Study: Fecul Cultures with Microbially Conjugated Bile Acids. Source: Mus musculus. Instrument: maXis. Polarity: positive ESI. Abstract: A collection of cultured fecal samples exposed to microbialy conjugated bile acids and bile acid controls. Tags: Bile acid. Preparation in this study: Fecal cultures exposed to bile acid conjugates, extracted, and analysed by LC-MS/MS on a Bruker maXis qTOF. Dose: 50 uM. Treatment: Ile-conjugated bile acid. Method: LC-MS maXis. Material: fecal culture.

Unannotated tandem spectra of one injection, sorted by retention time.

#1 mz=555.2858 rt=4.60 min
<peaks>
548.265,7
473.241,9
471.221,20
415.232,5
374.166,6
326.168,21
318.180,6
298.176,7
296.162,7
248.143,5
247.141,25
246.128,5
245.125,18
227.100,25
224.109,7
223.106,60
219.148,33
217.131,9
199.108,5
169.098,6
121.086,5
120.080,100
</peaks>

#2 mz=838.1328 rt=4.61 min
<peaks>
827.429,8
682.403,4
655.376,4
654.368,11
653.351,16
638.358,6
636.345,10
584.328,5
583.324,13
472.289,6
455.270,4
453.237,5
373.178,7
342.177,5
246.112,21
245.113,100
229.155,4
226.120,4
</peaks>

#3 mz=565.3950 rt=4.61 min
<peaks>
565.398,100
544.346,3
494.235,4
420.217,5
407.065,3
348.160,3
343.966,3
326.162,4
320.238,4
318.179,4
270.137,3
245.119,5
243.150,4
227.100,16
223.104,10
219.148,11
217.134,5
217.108,4
199.110,6
175.118,10
121.083,4
120.080,25
</peaks>

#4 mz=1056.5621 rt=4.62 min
<peaks>
1056.576,17
1054.553,51
1053.541,78
1052.541,80
1044.095,10
969.513,13
906.448,7
829.417,14
828.427,27
827.427,26
710.367,7
709.365,12
648.298,12
647.302,14
588.306,11
583.314,10
421.203,7
373.165,10
322.140,6
259.118,7
246.112,19
245.112,100
</peaks>

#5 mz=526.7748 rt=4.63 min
<peaks>
491.256,10
465.245,28
394.209,23
374.176,9
344.182,100
326.174,29
316.172,9
296.146,11
295.144,47
273.165,10
268.147,17
267.146,40
247.131,12
245.126,31
229.157,19
229.119,30
227.100,51
217.129,19
199.107,16
187.144,10
169.096,15
120.079,38
</peaks>

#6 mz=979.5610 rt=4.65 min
<peaks>
964.848,7
955.448,10
798.482,8
797.450,17
700.385,13
699.390,46
698.391,100
653.366,9
585.319,9
584.315,20
583.319,41
572.367,8
535.336,8
455.252,10
453.252,9
342.180,8
244.130,21
242.152,8
228.132,11
227.101,16
226.119,22
116.071,14
</peaks>

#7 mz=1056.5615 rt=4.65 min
<peaks>
1054.568,24
1053.533,19
1052.537,26
1044.085,7
1033.583,7
1016.356,8
982.224,9
970.004,7
907.438,7
905.450,8
829.439,8
828.462,10
827.430,23
647.318,8
638.357,7
487.256,7
374.148,9
373.185,17
322.139,11
246.114,18
245.110,100
229.149,8
</peaks>

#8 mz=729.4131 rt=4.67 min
<peaks>
638.339,6
584.327,7
584.311,6
583.324,33
472.284,7
456.266,6
455.263,18
358.195,5
346.184,10
345.182,18
344.177,100
342.177,7
326.168,12
325.188,8
245.115,7
242.146,6
229.148,8
228.131,39
227.100,32
201.144,7
200.136,50
199.103,25
</peaks>

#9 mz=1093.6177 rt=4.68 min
<peaks>
1093.622,7
1026.572,5
928.497,11
927.494,26
926.486,42
585.324,4
536.316,7
535.305,4
473.241,7
472.239,21
345.179,23
344.180,100
</peaks>

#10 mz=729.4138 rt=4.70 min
<peaks>
682.415,6
584.326,16
583.319,27
486.259,6
472.221,4
455.265,8
345.182,18
344.176,100
343.178,5
342.178,5
326.167,5
314.194,4
296.191,6
245.100,4
242.144,5
229.130,9
228.130,30
227.100,8
201.135,11
200.138,37
199.106,9
183.109,7
</peaks>

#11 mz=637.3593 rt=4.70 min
<peaks>
478.268,5
458.180,7
244.169,12
243.171,100
229.149,14
215.112,5
200.136,5
187.106,15
</peaks>

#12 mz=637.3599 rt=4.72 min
<peaks>
555.224,4
501.035,5
246.119,5
244.171,21
243.169,100
229.151,16
215.105,15
200.141,4
187.107,18
183.153,4
115.088,4
70.062,4
</peaks>
